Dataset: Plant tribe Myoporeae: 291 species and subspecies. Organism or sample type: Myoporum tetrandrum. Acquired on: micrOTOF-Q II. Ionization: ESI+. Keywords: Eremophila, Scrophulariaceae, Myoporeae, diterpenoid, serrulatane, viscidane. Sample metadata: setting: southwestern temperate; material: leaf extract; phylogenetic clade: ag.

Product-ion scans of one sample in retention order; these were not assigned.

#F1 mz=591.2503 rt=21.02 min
591.255 (100), 589.289 (3), 589.217 (3)

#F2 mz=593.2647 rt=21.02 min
593.272 (100), 591.260 (37), 533.271 (4), 519.367 (3), 578.243 (3)

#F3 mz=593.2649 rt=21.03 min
593.271 (100), 591.265 (16), 533.254 (3), 534.241 (2), 307.346 (2), 125.090 (2)

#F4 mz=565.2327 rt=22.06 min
503.241 (100), 505.241 (90), 503.301 (85), 109.064 (84), 504.260 (68), 521.240 (63), 453.255 (62)

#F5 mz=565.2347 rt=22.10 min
521.270 (100), 503.243 (67), 149.191 (50), 265.248 (50), 509.259 (49)

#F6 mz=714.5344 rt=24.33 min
534.490 (100), 696.540 (69), 516.476 (65), 697.544 (45), 262.253 (39), 535.489 (38), 517.479 (17), 263.255 (12), 504.484 (11), 505.477 (8), 245.226 (8), 518.555 (8), 698.574 (8), 697.641 (7), 272.297 (7), 518.491 (6), 137.110 (6), 536.498 (6), 519.499 (6), 696.718 (5)

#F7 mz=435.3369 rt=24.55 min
179.108 (100), 107.083 (19), 161.096 (17), 133.102 (13), 180.105 (10), 93.073 (8), 135.113 (7), 137.091 (5)

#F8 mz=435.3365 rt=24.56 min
179.106 (100), 133.103 (20), 161.093 (16), 107.085 (15), 180.108 (10), 135.117 (6), 162.092 (6), 121.069 (5), 137.091 (5), 113.102 (5), 93.070 (5)

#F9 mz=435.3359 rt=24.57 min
179.105 (100), 161.096 (17), 107.087 (16), 133.104 (13), 135.122 (12), 121.062 (7), 181.111 (6), 180.114 (6), 105.068 (5), 151.088 (5), 376.257 (5), 134.107 (5)

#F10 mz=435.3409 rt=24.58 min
179.106 (100), 161.100 (18), 107.085 (16), 180.110 (9), 93.070 (9), 133.101 (9), 135.118 (6), 85.103 (5), 119.086 (5), 121.070 (5), 105.067 (4), 376.260 (4)

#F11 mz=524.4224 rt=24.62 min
217.158 (100), 157.101 (17), 135.080 (16), 161.094 (16), 159.117 (13), 218.164 (12), 95.087 (11), 93.069 (11), 81.071 (10), 252.170 (9), 149.102 (9), 107.084 (7), 199.148 (7), 121.076 (7), 83.086 (7), 111.040 (6), 143.082 (6), 136.081 (6), 83.049 (6), 123.074 (6), 133.104 (6), 147.118 (6)

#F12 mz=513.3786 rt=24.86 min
257.151 (100), 139.110 (51), 203.179 (30), 137.132 (29), 81.068 (27), 258.150 (18), 147.118 (16), 95.085 (16), 259.162 (14), 395.345 (14), 105.070 (11), 161.137 (11), 119.084 (10), 239.241 (9), 107.081 (9), 204.179 (9), 396.352 (8), 348.425 (7), 93.067 (7), 121.101 (7), 140.115 (7), 511.662 (7)

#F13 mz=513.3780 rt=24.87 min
257.152 (100), 139.111 (42), 203.181 (31), 147.116 (28), 137.132 (21), 258.162 (16), 259.170 (15), 81.067 (15), 95.086 (13), 93.071 (8), 97.100 (7), 395.354 (7), 111.083 (7), 105.070 (6), 153.129 (5), 157.129 (5)

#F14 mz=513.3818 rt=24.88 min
513.388 (100), 257.152 (88), 139.109 (34), 81.069 (22), 203.178 (17), 258.161 (16), 147.117 (11), 137.133 (10), 109.101 (9), 121.100 (8), 119.084 (8), 95.085 (8), 107.085 (7), 81.092 (6), 395.387 (6), 283.208 (6), 123.115 (6), 459.416 (6), 105.072 (6), 259.160 (5), 161.128 (5), 96.093 (5)

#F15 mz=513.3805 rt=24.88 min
257.149 (100), 139.111 (26), 258.156 (15), 140.112 (14), 81.072 (13), 203.180 (12), 147.117 (12), 395.339 (7), 133.103 (6), 259.166 (6), 239.272 (6), 138.139 (6), 137.133 (6), 151.110 (5), 95.090 (5), 123.128 (4), 157.121 (4), 119.088 (4), 396.387 (4)

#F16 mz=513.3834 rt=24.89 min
257.151 (100), 513.391 (84), 139.110 (27), 95.084 (26), 258.159 (17), 81.068 (17), 147.117 (16), 203.179 (13), 109.102 (11), 134.101 (9), 395.339 (7), 105.069 (7), 157.122 (6), 259.164 (6), 137.131 (6), 259.212 (6), 123.122 (6), 93.070 (5), 127.144 (5), 148.116 (5), 405.322 (5)

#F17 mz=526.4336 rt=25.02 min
219.173 (100), 220.181 (25), 237.184 (24), 475.408 (22), 107.086 (14), 161.130 (12), 129.088 (12), 476.415 (9), 159.115 (8), 162.138 (8), 83.085 (7), 95.048 (7), 95.083 (7), 257.147 (7), 137.093 (6), 221.168 (6), 109.102 (6), 131.085 (6), 85.096 (5), 415.327 (5), 135.157 (5), 163.114 (5)

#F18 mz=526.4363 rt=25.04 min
219.172 (100), 237.183 (22), 129.092 (16), 475.404 (15), 161.131 (13), 83.085 (11), 239.238 (10), 476.429 (10), 220.186 (8), 81.072 (7), 95.085 (7), 119.085 (7), 135.078 (6), 109.103 (6), 111.076 (6), 69.067 (6), 127.136 (6), 163.115 (5)

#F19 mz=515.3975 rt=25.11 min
515.402 (100), 83.054 (5), 175.126 (5)

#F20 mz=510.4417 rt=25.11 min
219.173 (100), 220.173 (14), 475.407 (14), 149.101 (12), 237.182 (11), 135.083 (10), 161.134 (10), 95.083 (9), 105.064 (9), 163.110 (8), 93.072 (8), 475.469 (7), 476.420 (7), 239.252 (6), 240.255 (5), 108.089 (5), 119.102 (5), 164.143 (5), 137.138 (5), 137.095 (5)

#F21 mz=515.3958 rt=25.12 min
275.249 (100), 121.110 (94)

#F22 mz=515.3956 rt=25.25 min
135.116 (100), 109.102 (96), 93.068 (64), 151.115 (63), 145.099 (56), 513.373 (53), 221.193 (50), 201.189 (49)

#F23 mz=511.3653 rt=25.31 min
255.136 (100), 219.174 (26), 256.141 (18), 197.122 (10), 95.083 (9), 255.226 (9), 221.189 (8), 111.047 (7), 149.096 (7), 129.086 (7), 220.177 (7), 129.126 (6), 173.136 (6), 105.069 (6)

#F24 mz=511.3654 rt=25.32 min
255.136 (100), 219.172 (29), 221.194 (15), 201.160 (9), 97.064 (9), 163.110 (8), 125.094 (7), 256.135 (7), 81.067 (7), 197.125 (7), 198.115 (6), 199.132 (6), 222.220 (6), 121.103 (6), 85.100 (6), 137.098 (6)

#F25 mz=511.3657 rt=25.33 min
255.137 (100), 219.173 (44), 256.144 (25), 135.117 (20), 129.095 (18), 163.096 (16), 95.085 (15), 105.068 (14), 121.102 (13), 220.203 (13), 221.191 (12), 197.122 (12), 71.054 (11), 82.071 (11), 161.136 (11)

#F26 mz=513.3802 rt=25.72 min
221.191 (100)

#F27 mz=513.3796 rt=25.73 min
513.388 (100), 513.544 (8)

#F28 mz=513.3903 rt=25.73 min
513.392 (100), 319.361 (5), 236.199 (4)
